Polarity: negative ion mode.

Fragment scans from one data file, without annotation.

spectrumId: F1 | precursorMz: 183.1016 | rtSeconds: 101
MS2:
94.9155 = 411
138.8689 = 32
138.9057 = 187
139.1118 = 339
183.1016 = 999
$$$$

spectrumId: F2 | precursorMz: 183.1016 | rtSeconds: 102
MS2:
88.0719 = 38
94.9156 = 565
138.8694 = 62
138.9052 = 271
139.1116 = 372
183.1017 = 999
$$$$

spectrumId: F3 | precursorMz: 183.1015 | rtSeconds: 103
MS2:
94.9156 = 999
123.0805 = 93
138.9055 = 125
138.9645 = 99
139.1117 = 436
160.9462 = 68
175.9906 = 64
183.1016 = 646
$$$$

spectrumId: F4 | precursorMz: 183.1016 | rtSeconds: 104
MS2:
55.9559 = 68
77.9297 = 73
94.9156 = 999
154.9582 = 83
$$$$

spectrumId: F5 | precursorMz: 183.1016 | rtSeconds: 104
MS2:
94.9159 = 661
137.0964 = 77
138.8691 = 78
138.9055 = 354
138.9642 = 46
139.1116 = 490
183.1017 = 999
$$$$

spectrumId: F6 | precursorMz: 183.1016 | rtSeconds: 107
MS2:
53.0539 = 47
94.9155 = 583
138.8686 = 84
138.9059 = 338
139.1112 = 409
154.9582 = 51
183.1016 = 999
$$$$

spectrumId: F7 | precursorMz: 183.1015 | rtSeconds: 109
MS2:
53.9909 = 45
94.9156 = 574
138.8933 = 47
138.9052 = 292
139.1114 = 302
183.1016 = 999
$$$$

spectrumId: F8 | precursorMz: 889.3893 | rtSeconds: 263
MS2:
63.0162 = 391
156.9518 = 499
166.1950 = 507
221.2368 = 697
266.8193 = 449
293.1546 = 467
353.1641 = 490
551.3076 = 999
$$$$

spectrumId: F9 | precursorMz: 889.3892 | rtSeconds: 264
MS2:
129.9620 = 163
165.0981 = 187
183.8643 = 149
304.2766 = 251
304.3106 = 203
713.3572 = 999
781.0463 = 167
$$$$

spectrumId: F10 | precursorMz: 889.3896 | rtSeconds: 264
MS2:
250.0157 = 974
250.1030 = 969
329.9612 = 870
441.4651 = 999
584.2944 = 879
671.6023 = 959
787.4285 = 883
$$$$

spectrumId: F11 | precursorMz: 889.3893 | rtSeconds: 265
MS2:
101.9610 = 135
304.2923 = 279
322.9871 = 139
713.3553 = 999
742.1530 = 147
$$$$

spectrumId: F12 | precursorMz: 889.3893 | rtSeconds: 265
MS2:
183.8288 = 243
221.2311 = 415
230.1863 = 260
277.7855 = 249
398.7447 = 231
485.5545 = 248
551.3023 = 999
713.3527 = 350
$$$$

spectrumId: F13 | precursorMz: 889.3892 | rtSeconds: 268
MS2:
72.9763 = 98
95.0436 = 119
113.0229 = 126
158.9184 = 97
221.2257 = 128
361.3434 = 106
481.8282 = 103
519.9294 = 109
551.3026 = 999
713.3531 = 390
$$$$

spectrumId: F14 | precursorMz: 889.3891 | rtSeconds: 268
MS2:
75.0072 = 207
79.9558 = 999
85.0281 = 222
95.9506 = 680
95.9651 = 176
96.9585 = 377
101.0229 = 166
150.0929 = 174
198.8230 = 190
221.2312 = 322
258.1686 = 175
334.2160 = 169
521.2557 = 221
551.2998 = 193
664.5315 = 192
664.6785 = 176
$$$$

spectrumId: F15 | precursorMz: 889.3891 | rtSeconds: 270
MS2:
69.9054 = 80
75.0074 = 187
85.0283 = 214
113.0224 = 140
156.8375 = 91
221.2260 = 172
338.3090 = 91
551.3058 = 999
$$$$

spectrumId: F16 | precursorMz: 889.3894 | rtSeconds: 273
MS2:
304.2841 = 102
315.1517 = 52
551.3008 = 97
630.2930 = 57
694.0645 = 56
713.3584 = 999
716.7119 = 51
804.9191 = 58
806.9214 = 66
$$$$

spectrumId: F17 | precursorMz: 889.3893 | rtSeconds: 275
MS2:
79.9558 = 999
85.0278 = 560
95.9509 = 780
221.2250 = 744
352.3124 = 563
521.2572 = 696
551.3029 = 684
664.3013 = 698
$$$$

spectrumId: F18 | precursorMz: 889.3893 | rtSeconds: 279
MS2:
72.9608 = 209
79.9561 = 999
96.9588 = 419
257.9449 = 245
313.2110 = 303
366.7714 = 314
640.9644 = 280
$$$$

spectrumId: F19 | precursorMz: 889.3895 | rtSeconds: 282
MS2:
79.9562 = 999
80.0791 = 484
95.9516 = 577
96.9589 = 618
187.8496 = 519
221.2405 = 750
238.1744 = 570
$$$$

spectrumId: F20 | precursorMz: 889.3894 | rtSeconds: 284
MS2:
73.9463 = 265
79.9561 = 804
95.9510 = 312
112.1113 = 274
164.9576 = 245
216.8947 = 999
570.6785 = 284
722.5611 = 275
767.2653 = 269
$$$$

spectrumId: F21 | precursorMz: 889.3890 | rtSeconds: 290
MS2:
72.0879 = 655
79.9558 = 732
95.9512 = 611
221.2423 = 999
240.1544 = 568
318.8536 = 551
677.0082 = 638
756.4608 = 650
864.2369 = 588
$$$$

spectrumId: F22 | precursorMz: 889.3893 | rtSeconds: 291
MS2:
136.1088 = 287
221.2346 = 374
237.0805 = 307
330.2892 = 271
530.9170 = 266
551.3036 = 999
713.3570 = 418
726.3870 = 298
$$$$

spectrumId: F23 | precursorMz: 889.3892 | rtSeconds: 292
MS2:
79.0354 = 498
79.9557 = 999
170.0233 = 519
283.3012 = 508
324.0017 = 627
342.1701 = 527
551.3022 = 642
741.1076 = 595
$$$$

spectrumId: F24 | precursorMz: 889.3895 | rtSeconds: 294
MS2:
76.8814 = 706
79.0439 = 680
79.9560 = 886
95.9509 = 830
96.9585 = 999
221.2394 = 619
348.8903 = 817
577.2487 = 694
802.5639 = 787
$$$$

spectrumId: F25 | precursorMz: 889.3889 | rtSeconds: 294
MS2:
68.9678 = 184
96.0866 = 178
118.1168 = 184
385.0398 = 224
431.2812 = 253
551.3030 = 999
557.9227 = 220
699.5986 = 214
$$$$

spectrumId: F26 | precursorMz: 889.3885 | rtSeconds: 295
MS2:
77.0315 = 208
132.0203 = 242
221.2470 = 240
252.2188 = 220
343.1173 = 234
551.3028 = 999
$$$$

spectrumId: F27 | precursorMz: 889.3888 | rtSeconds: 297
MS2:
75.0077 = 457
201.9236 = 424
294.8451 = 369
325.3531 = 489
331.0722 = 451
492.9928 = 428
551.3034 = 999
713.3595 = 520
$$$$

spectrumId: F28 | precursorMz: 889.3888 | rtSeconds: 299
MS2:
87.0585 = 145
97.0277 = 156
112.9315 = 155
153.9473 = 167
292.3048 = 188
354.6738 = 168
529.3159 = 161
713.3541 = 999
$$$$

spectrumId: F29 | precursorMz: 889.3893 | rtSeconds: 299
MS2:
92.9758 = 271
94.0393 = 315
221.2436 = 485
222.7771 = 252
466.2186 = 285
551.3079 = 999
$$$$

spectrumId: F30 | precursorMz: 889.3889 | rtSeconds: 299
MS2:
79.9559 = 721
80.0021 = 519
176.8543 = 539
221.2427 = 999
256.1982 = 591
419.7972 = 547
442.2920 = 516
444.8989 = 658
649.9341 = 509
$$$$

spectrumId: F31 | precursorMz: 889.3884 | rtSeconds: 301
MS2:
94.9579 = 190
221.2442 = 417
252.7709 = 211
266.1278 = 205
346.4093 = 229
546.9252 = 233
551.3018 = 999
713.3582 = 304
$$$$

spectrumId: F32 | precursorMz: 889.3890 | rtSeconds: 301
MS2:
71.0126 = 735
79.9559 = 999
221.2385 = 808
318.0855 = 731
330.2268 = 773
367.0133 = 722
564.4012 = 846
579.2886 = 687
759.6239 = 724
$$$$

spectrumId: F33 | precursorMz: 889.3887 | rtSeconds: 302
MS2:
124.9646 = 193
140.0836 = 210
604.7400 = 214
713.3555 = 999
$$$$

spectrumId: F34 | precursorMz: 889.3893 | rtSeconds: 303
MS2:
87.1199 = 311
221.2367 = 279
296.1184 = 316
336.3516 = 288
551.3073 = 999
713.3666 = 530
$$$$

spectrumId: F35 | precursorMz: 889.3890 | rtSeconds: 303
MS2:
79.9560 = 999
125.9740 = 502
519.5065 = 529
768.6308 = 525
$$$$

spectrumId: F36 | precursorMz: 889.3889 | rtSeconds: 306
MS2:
66.8995 = 452
74.8772 = 546
79.9561 = 999
96.9588 = 614
221.2525 = 752
278.9129 = 588
423.0675 = 536
675.3502 = 576
$$$$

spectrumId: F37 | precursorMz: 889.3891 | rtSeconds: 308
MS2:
85.0276 = 242
195.0916 = 336
221.2453 = 313
551.3013 = 999
653.4547 = 260
$$$$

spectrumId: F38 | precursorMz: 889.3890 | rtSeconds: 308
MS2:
110.0368 = 158
113.0007 = 192
209.1880 = 180
221.2554 = 198
389.7111 = 178
713.3528 = 999
764.2601 = 179
808.3340 = 194
$$$$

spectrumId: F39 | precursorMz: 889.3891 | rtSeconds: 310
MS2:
79.9560 = 999
95.9512 = 707
106.9901 = 728
125.8990 = 729
142.8236 = 772
221.2511 = 975
231.1084 = 662
684.9124 = 849
$$$$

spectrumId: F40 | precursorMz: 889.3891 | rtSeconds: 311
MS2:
79.9560 = 999
95.9517 = 576
96.9591 = 534
154.8720 = 585
221.2452 = 796
222.8524 = 609
383.3498 = 536
$$$$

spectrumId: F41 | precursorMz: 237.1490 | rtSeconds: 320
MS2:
200.9499 = 31
237.1491 = 999
$$$$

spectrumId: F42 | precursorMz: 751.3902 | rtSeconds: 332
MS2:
59.0125 = 999
177.7846 = 96
215.7941 = 679
304.2838 = 118
387.2863 = 105
$$$$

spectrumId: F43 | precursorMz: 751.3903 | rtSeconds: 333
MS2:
59.0126 = 866
71.0123 = 310
99.0796 = 235
132.0903 = 220
159.8906 = 237
166.8814 = 266
216.9017 = 999
223.1299 = 243
$$$$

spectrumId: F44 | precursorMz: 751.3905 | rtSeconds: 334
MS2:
59.0124 = 178
87.0362 = 152
120.8415 = 112
132.8207 = 123
215.7988 = 999
378.8200 = 125
476.2482 = 142
571.0123 = 124
$$$$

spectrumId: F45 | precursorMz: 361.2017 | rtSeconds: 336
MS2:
71.0487 = 714
156.9323 = 380
181.8006 = 459
250.2257 = 469
293.0000 = 449
304.2872 = 999
$$$$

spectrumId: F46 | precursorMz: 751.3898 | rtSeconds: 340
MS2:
105.0582 = 752
123.8577 = 778
207.1844 = 850
216.0022 = 774
221.2536 = 999
266.2312 = 816
399.8010 = 766
$$$$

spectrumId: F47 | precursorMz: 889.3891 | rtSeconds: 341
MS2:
75.0070 = 267
79.9557 = 999
85.0282 = 323
95.9508 = 447
96.9584 = 291
128.0816 = 241
361.7777 = 263
420.1582 = 318
482.7254 = 313
517.7169 = 320
551.3101 = 653
$$$$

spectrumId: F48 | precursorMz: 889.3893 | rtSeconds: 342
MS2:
85.0282 = 268
215.7870 = 883
215.8121 = 753
304.2802 = 273
384.9545 = 241
551.3039 = 999
658.0151 = 213
713.3635 = 443
$$$$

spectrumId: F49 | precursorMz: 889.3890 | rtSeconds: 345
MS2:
61.9246 = 251
67.0300 = 266
71.0126 = 287
75.0074 = 275
79.9559 = 999
96.9586 = 413
434.7863 = 307
884.0488 = 248
$$$$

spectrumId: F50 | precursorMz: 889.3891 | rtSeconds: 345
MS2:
101.9328 = 104
215.8078 = 760
347.3733 = 103
359.3327 = 118
552.9752 = 120
713.3610 = 999
827.4803 = 127
$$$$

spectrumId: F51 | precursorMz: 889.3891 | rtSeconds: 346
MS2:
79.9561 = 999
85.0278 = 195
96.9583 = 281
147.0862 = 228
151.1133 = 342
221.2658 = 268
316.0169 = 211
551.3059 = 230
692.2092 = 237
$$$$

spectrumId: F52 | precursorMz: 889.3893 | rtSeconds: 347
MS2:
255.8317 = 87
388.0409 = 88
566.7256 = 94
587.6561 = 98
713.3606 = 999
$$$$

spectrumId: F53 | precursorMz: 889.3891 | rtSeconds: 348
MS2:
71.9616 = 134
504.5440 = 135
551.3067 = 999
607.0282 = 137
634.9442 = 142
713.3538 = 306
$$$$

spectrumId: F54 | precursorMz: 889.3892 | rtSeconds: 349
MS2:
192.2151 = 138
304.2900 = 216
551.3056 = 999
713.3578 = 505
$$$$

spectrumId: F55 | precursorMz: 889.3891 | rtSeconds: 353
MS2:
78.9575 = 266
79.9557 = 999
95.9507 = 449
96.9584 = 461
98.9502 = 246
204.1177 = 266
268.8280 = 237
$$$$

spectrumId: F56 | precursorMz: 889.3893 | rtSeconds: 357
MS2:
108.9586 = 113
161.0959 = 109
500.1775 = 112
576.7748 = 130
581.5237 = 127
713.3539 = 999
$$$$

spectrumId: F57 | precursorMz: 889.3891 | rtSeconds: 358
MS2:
72.8778 = 164
75.0072 = 178
78.0488 = 130
96.9580 = 141
113.0229 = 164
158.0183 = 159
241.7312 = 161
304.2855 = 178
304.7059 = 168
509.2716 = 155
551.3041 = 999
566.6129 = 154
588.0140 = 186
713.3624 = 228
$$$$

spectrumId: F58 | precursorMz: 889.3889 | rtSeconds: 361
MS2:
75.9382 = 97
113.0236 = 116
208.1580 = 103
237.1748 = 108
551.3052 = 136
713.3575 = 999
817.3886 = 131
$$$$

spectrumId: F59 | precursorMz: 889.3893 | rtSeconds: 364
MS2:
79.9559 = 999
96.9585 = 532
204.0515 = 432
221.2695 = 980
296.6987 = 526
552.1147 = 508
671.7458 = 484
771.6116 = 522
$$$$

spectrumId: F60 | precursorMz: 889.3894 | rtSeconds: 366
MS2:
78.0586 = 94
215.8052 = 833
304.2784 = 205
383.7660 = 117
389.3922 = 143
500.8319 = 129
569.6393 = 158
713.3557 = 999
$$$$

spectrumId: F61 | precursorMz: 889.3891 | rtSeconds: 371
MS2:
66.0762 = 140
168.9107 = 143
215.8068 = 999
706.4832 = 168
713.3535 = 846
$$$$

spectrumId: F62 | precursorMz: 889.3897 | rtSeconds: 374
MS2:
215.8157 = 999
292.7379 = 162
358.3464 = 154
551.3006 = 371
676.2928 = 159
$$$$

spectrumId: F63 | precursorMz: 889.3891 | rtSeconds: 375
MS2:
112.0062 = 132
140.1564 = 129
202.9038 = 121
215.8133 = 750
283.9206 = 153
514.3351 = 136
713.3594 = 999
$$$$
